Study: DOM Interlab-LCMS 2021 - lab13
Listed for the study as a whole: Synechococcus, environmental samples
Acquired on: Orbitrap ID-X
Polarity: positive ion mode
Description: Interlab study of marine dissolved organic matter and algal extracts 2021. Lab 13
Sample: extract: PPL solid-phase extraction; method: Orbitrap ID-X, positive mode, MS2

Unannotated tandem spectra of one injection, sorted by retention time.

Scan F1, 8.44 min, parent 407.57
strong (>30%): 407.57 407.54 391.56 390.55 375.52 373.53 347.49 329.46 287.41
medium (5-30%): 407.70 389.55 357.49 315.44 301.44 297.41 269.38 241.36

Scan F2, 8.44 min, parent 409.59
strong (>30%): 395.56 379.51 377.53 363.50 351.49 349.51 345.48 335.48 333.46 317.45 301.41 285.39 273.38 257.37 245.36 229.35

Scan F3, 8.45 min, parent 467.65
strong (>30%): 467.65 451.64 451.61 450.63 433.62 433.58 419.59 419.55 405.59 405.56 401.56 391.53 373.53 373.50 357.49 355.51 341.48
medium (5-30%): 450.66 433.65

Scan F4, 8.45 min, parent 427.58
strong (>30%): 411.57 393.58 393.54 379.55 379.51 365.52 361.52 361.49 351.49 333.46 319.43 317.45 301.41 273.38 245.36 173.54

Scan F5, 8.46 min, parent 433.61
strong (>30%): 419.59 418.60 417.61 404.57 403.58 403.54 401.56 387.53 385.55 373.53 359.51 357.52 341.48 325.47 308.56 297.44

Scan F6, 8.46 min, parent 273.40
strong (>30%): 241.35 171.27 153.24 135.21 125.22 111.19 111.15 107.19
medium (5-30%): 273.42 223.32 215.26 213.30 209.29 199.29 195.30 187.20 181.27 175.19 163.24 157.21

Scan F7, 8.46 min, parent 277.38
strong (>30%): 277.47 277.42 277.38 259.39 245.36 245.32 217.34 217.30 203.31 199.31 189.28 175.29 143.23
medium (5-30%): 189.31 175.25 163.20 157.26 157.20 139.18

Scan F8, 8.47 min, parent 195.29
strong (>30%): 195.33 177.30 159.27 137.23 135.25 135.21 133.23 121.22 119.20 111.19 107.19 97.16 93.16 91.14 79.13
medium (5-30%): 146.85 135.18 123.20 114.08 110.07 73.01 55.07

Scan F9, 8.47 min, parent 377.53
strong (>30%): 377.57 377.53 377.50 361.52 346.47 345.48 317.45 299.42 285.39 271.40 257.37 241.32 239.34 229.35 211.32 173.54

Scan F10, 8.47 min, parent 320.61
strong (>30%): 320.61 320.58 91.14
medium (5-30%): 320.54 303.46 289.39 271.36 261.41 261.37 243.34 229.31 228.46 228.42 215.32 215.25 201.29 173.27

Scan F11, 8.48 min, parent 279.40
strong (>30%): 259.34 250.36 241.31 222.33 190.27
medium (5-30%): 265.41 264.38 259.33 247.38 227.28 209.26 205.33 205.29 204.30 173.54 171.20 163.24 162.25 109.21 107.19

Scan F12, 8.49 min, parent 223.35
strong (>30%): 223.44 223.35 177.30 165.25 139.25 123.20 85.11
medium (5-30%): 205.33 181.30 163.27 163.24 160.13 145.25 137.23 121.22 114.08 107.19 95.18 93.16
weak (<5%): 155.14 142.10 132.11

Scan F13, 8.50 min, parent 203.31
strong (>30%): 203.33 203.31 173.54 125.22 107.19 97.20 83.17 55.11
medium (5-30%): 203.27 175.29 161.26 153.24 143.23 135.21 121.16 93.16 79.13 55.07
weak (<5%): 86.01 75.88

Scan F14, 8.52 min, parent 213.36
strong (>30%): 195.33 177.30 159.27 135.25 119.20 111.19 97.16 93.16 91.14
medium (5-30%): 149.28 137.23 135.21 133.23 107.19 81.15 79.13
weak (<5%): 181.23 85.04 61.09 55.07

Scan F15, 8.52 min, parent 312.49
strong (>30%): 281.42 277.42 263.39 235.37 217.34
medium (5-30%): 295.45 252.41 221.34 221.30 193.31 193.28 189.31 175.29 151.23 150.28 135.21

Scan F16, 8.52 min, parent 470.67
strong (>30%): 470.73 453.66 453.63 435.63 435.60 421.60 421.57 408.62 407.57 403.58 403.54 393.54 375.52 361.49 343.46 317.46 315.44 257.38
medium (5-30%): 470.67 453.69 425.67

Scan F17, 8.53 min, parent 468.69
strong (>30%): 468.76 468.69 451.64 451.61 433.65 433.62 419.59 419.55 415.59 401.56 391.53 387.53 373.54 373.50 359.51 355.51 341.48 313.45 173.54
medium (5-30%): 468.65

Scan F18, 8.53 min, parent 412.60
strong (>30%): 397.58 397.54 379.55 379.51 365.52 365.49 347.49 337.50 337.46 319.47 319.43 305.44 305.40 301.44 287.41 277.38

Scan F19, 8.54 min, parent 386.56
strong (>30%): 369.52 351.53 351.49 337.46 319.43 309.44 305.40 291.41 277.38 263.39 259.35 249.36 231.33 217.30
medium (5-30%): 386.71 386.65 370.57 323.47

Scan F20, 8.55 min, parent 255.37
strong (>30%): 237.38 219.36 209.36 205.29 201.33 195.29 177.27 163.24 149.24 135.21 107.19 93.16 81.15
medium (5-30%): 223.32 181.27 121.18

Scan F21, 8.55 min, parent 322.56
strong (>30%): 322.56
medium (5-30%): 290.50
weak (<5%): 291.50 262.48

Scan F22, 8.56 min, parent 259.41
strong (>30%): 245.38 227.35 163.27 139.25 121.22
medium (5-30%): 191.30 185.30 181.30 145.25 135.25 107.19 95.18 93.16 81.15 79.13 69.14
weak (<5%): 89.11 71.08 55.07

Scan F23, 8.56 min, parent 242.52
strong (>30%): 242.52
medium (5-30%): 186.41 184.39 142.30
weak (<5%): 132.10 130.29 100.21 57.13

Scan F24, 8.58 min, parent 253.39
strong (>30%): 253.39 139.21
medium (5-30%): 225.34 221.34 221.30 193.31 193.28 179.28 179.25 175.29 175.25 151.23 147.23 137.23 119.20 105.17
weak (<5%): 123.17 69.10 55.07

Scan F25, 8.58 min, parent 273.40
strong (>30%): 241.35 223.32 205.29 195.29 181.27 177.27 173.54 173.23 163.24 155.22 145.21 135.21 121.18 107.19 95.18 93.16
medium (5-30%): 175.19 85.11

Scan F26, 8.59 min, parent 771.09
strong (>30%): 771.10 300.55 186.33 114.24
medium (5-30%): 457.16 377.53 314.58 311.53 301.55 270.58 231.33 188.90 187.34 173.54 167.24 154.28 146.86 146.85 143.08 137.24 128.27 115.06

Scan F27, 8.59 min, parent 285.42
strong (>30%): 253.36 225.34 221.30 207.31 193.28 179.25 175.25 165.25 151.23 147.23
medium (5-30%): 239.33 235.33 173.54 149.24 119.20 105.17

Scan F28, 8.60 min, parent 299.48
strong (>30%): 245.40 186.33 154.28 137.23 114.24 109.21
medium (5-30%): 299.46 281.45 263.43 253.43 235.40 207.31 189.28 125.22 119.20 107.19

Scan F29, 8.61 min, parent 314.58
strong (>30%): 128.27
medium (5-30%): 314.58 297.43 265.37 237.35 223.32 219.32 205.29 195.30 191.30 186.33 179.28 177.27 170.25 168.30 149.21

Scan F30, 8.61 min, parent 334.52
strong (>30%): 253.36 225.34 179.25
medium (5-30%): 334.61 334.57 334.53 285.42 275.40 257.37 254.36 243.34 243.31 229.35 229.32 221.30 215.32 193.28

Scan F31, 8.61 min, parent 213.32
strong (>30%): 153.24 125.22 107.19
medium (5-30%): 199.29 181.27 163.24 135.21 117.19 111.15 93.16 91.14 81.15 79.13 55.07
weak (<5%): 115.15 95.14 85.11 67.12 55.11

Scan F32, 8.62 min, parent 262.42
strong (>30%): 213.32 181.27 153.24
medium (5-30%): 199.29 167.27 135.21 125.22 107.19 93.16
weak (<5%): 185.30 171.27 163.24 154.25 117.19 115.15 91.14 85.11 79.13 55.07

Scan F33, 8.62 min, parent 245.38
strong (>30%): 181.27 153.24 125.22
medium (5-30%): 245.38 213.32 199.29 186.28 167.27 135.21 121.22 107.19 93.16 91.14 79.13 55.07
weak (<5%): 171.27 117.19 115.15 85.11

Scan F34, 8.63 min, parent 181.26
strong (>30%): 181.27 153.24 135.21 125.22 107.19 93.16 79.13 55.07
medium (5-30%): 181.30 140.13 125.18 121.22 117.19 117.09 111.15 91.14 85.11 81.15 67.12 55.11
weak (<5%): 99.06 57.99

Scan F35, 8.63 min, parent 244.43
strong (>30%): 226.40 181.27 180.35 153.24 125.22 107.19
medium (5-30%): 208.38 199.29 163.31 135.21 121.22 95.18 93.16 83.17 81.15 69.14 55.07

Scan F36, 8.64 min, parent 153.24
strong (>30%): 125.22 55.07
medium (5-30%): 153.24 153.21 135.21 109.17 107.19 97.20 95.14 93.16 91.14 85.11 81.15 79.13 67.12 55.11
weak (<5%): 135.18 125.18 112.13 97.12 69.14 69.10

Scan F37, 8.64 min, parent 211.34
strong (>30%): 179.28 161.26 151.26 137.23 133.23 91.14
medium (5-30%): 211.36 211.34 151.23 129.08 123.20 119.20 115.09 109.17 105.17 93.16 81.15 67.12 55.07
weak (<5%): 85.11 81.11 69.10

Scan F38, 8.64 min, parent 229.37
strong (>30%): 197.31 179.28 161.26 151.26 133.23 109.17
medium (5-30%): 229.35 229.31 215.34 211.34 169.25 155.26 146.85 146.84 137.20 109.21 105.14 91.14 81.15 69.10

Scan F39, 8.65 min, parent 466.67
strong (>30%): 466.67 449.66 449.63 435.60 434.61 431.63 431.60 417.60 417.57 403.57 399.58 399.54 389.55 375.52 371.52 357.49 343.49 311.44
medium (5-30%): 466.71

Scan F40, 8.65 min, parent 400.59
strong (>30%): 367.54 353.51 353.47 335.48 325.45 321.42 307.46 307.42 293.43 293.39 289.43 275.40 247.38 247.34 233.31 186.33

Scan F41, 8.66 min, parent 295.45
strong (>30%): 295.45 277.42 235.37 221.34 217.34 206.33 205.29 203.31 177.27 175.29
medium (5-30%): 249.40 237.35 193.31 161.26 153.24 107.19 85.11

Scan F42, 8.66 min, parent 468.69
strong (>30%): 468.69 451.64 451.61 433.65 433.62 433.58 419.59 419.55 401.56 391.56 391.53 387.53 373.53 359.51 355.51 341.48 331.48 313.45
medium (5-30%): 468.65

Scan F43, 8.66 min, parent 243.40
strong (>30%): 207.34 161.29
medium (5-30%): 243.40 225.37 189.31 179.32 179.28 171.29 147.26 133.23 123.20 119.20 105.17 95.18 91.14 81.15

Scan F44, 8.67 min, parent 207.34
strong (>30%): 207.34 161.29 85.04
medium (5-30%): 207.40 207.31 189.32 173.54 167.18 147.26 147.23 144.14 133.23 126.11 123.20 121.10 119.20 105.17 103.07 95.18 93.16 91.14 79.13

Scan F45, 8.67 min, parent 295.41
strong (>30%): 295.45 277.42 235.37 221.34 217.34 206.33 205.29 203.31 177.27 175.29
medium (5-30%): 263.39 249.40 237.35 193.31 161.26 153.24 85.11

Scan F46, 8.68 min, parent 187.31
strong (>30%): 187.31 88.11
medium (5-30%): 83.17 55.11
weak (<5%): 187.41 142.21 137.20 109.21 109.17 105.15 67.12 60.05

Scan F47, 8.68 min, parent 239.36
strong (>30%): 239.36 207.31 179.28 161.26 123.17
medium (5-30%): 221.34 193.31 179.25 151.23 137.23 133.23 123.20 119.20 105.17 105.14 101.16 95.14 93.16 85.11

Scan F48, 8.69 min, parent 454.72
strong (>30%): 422.66
medium (5-30%): 454.72 437.61 423.67 405.56
weak (<5%): 454.66 437.65 419.62 419.59 387.56 387.53 377.53 373.50 363.50 359.50 345.48 327.45 317.45 308.48 299.42 173.54 127.16

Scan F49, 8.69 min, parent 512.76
strong (>30%): 496.68 495.71 495.68 478.69 477.69 477.65 463.66 463.62 445.63 445.59 435.60 431.60 431.56 427.60 417.60 417.57 403.57 403.54 385.55 385.51 343.46 173.54

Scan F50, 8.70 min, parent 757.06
strong (>30%): 300.55 173.54 172.30
medium (5-30%): 757.18 757.05 408.91 375.58 358.11 301.56 251.70 238.29 225.35 223.28 221.34 205.29 191.32 173.31 163.24 155.22 145.24 125.18 111.15

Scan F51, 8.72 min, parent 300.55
strong (>30%): 172.30
medium (5-30%): 300.55 140.25 97.20 95.18
weak (<5%): 219.32 191.30 173.31 123.20 122.22 112.22 81.15

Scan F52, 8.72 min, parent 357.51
strong (>30%): 357.60 341.50 325.45 323.47 309.44 281.42 279.40 265.37 263.39 247.34 219.32 205.29 191.30 187.26 177.27 159.24

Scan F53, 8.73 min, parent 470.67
strong (>30%): 470.73 453.62 435.63 435.60 421.57 408.62 403.57 317.46 285.41 257.38
medium (5-30%): 470.67 453.69 453.66 425.67 421.60 403.54 389.51 375.55 375.52 361.49 343.46

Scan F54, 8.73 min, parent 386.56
strong (>30%): 353.51 339.48 321.45 311.46 311.42 307.42 303.46 293.43 289.39 279.40 261.37 233.35 219.32 172.30 140.25 95.18

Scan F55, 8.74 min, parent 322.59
strong (>30%): 322.59 322.56 304.53 254.46 69.14
medium (5-30%): 305.53 290.50 272.47 259.28 252.45 249.29 245.36 203.31 186.33 184.32 130.22 118.20 101.16
weak (<5%): 215.25

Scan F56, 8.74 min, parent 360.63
strong (>30%): 360.63 176.30 140.25
medium (5-30%): 311.46 311.42 293.43 283.40 251.34 223.32 177.31 158.27 141.23 123.20 99.18 95.18 81.15

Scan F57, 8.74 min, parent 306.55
strong (>30%): 306.55
medium (5-30%): 274.49
weak (<5%): 289.43 288.52 275.49 275.40 275.36 274.38 247.38 247.34 246.47 229.35 215.32 187.30 187.26 173.27

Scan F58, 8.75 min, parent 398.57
strong (>30%): 381.57 381.53 363.54 363.50 349.51 349.47 331.48 331.45 321.45 307.42 303.46 303.42 289.39 275.40 261.37 243.34
medium (5-30%): 398.69 398.66

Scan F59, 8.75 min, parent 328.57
strong (>30%): 177.31 176.30 159.28 158.27 141.25 140.25
medium (5-30%): 312.53 142.24 141.23 124.21 123.20 99.20 98.19 96.18 95.18 81.15
weak (<5%): 298.37

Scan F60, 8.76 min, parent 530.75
strong (>30%): 515.70 498.70 497.70 497.66 484.67 483.67 466.64 465.64 465.60 451.61 451.57 438.62 437.61 437.58 433.58 423.59 419.59 419.55 405.56 387.53 373.50 345.48

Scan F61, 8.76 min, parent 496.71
strong (>30%): 496.71 480.67 479.70 479.67 461.67 461.64 447.64 447.61 433.58 429.62 429.58 419.59 415.59 415.55 405.56 401.59 401.56 387.53 369.50 341.48 173.54
medium (5-30%): 496.68

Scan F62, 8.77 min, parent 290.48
strong (>30%): 223.35 209.36 177.30 159.27
medium (5-30%): 255.41 237.38 205.33 195.33 149.28 135.25 125.18 111.15 95.18 93.16 81.15 67.12

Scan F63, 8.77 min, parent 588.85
strong (>30%): 588.97 166.29
medium (5-30%): 588.80 570.94 553.78 553.74 539.71 521.72 521.68 507.69 507.65 493.66 489.62 475.63 461.64 461.60 447.57 433.58 429.54 415.55 193.28 173.55
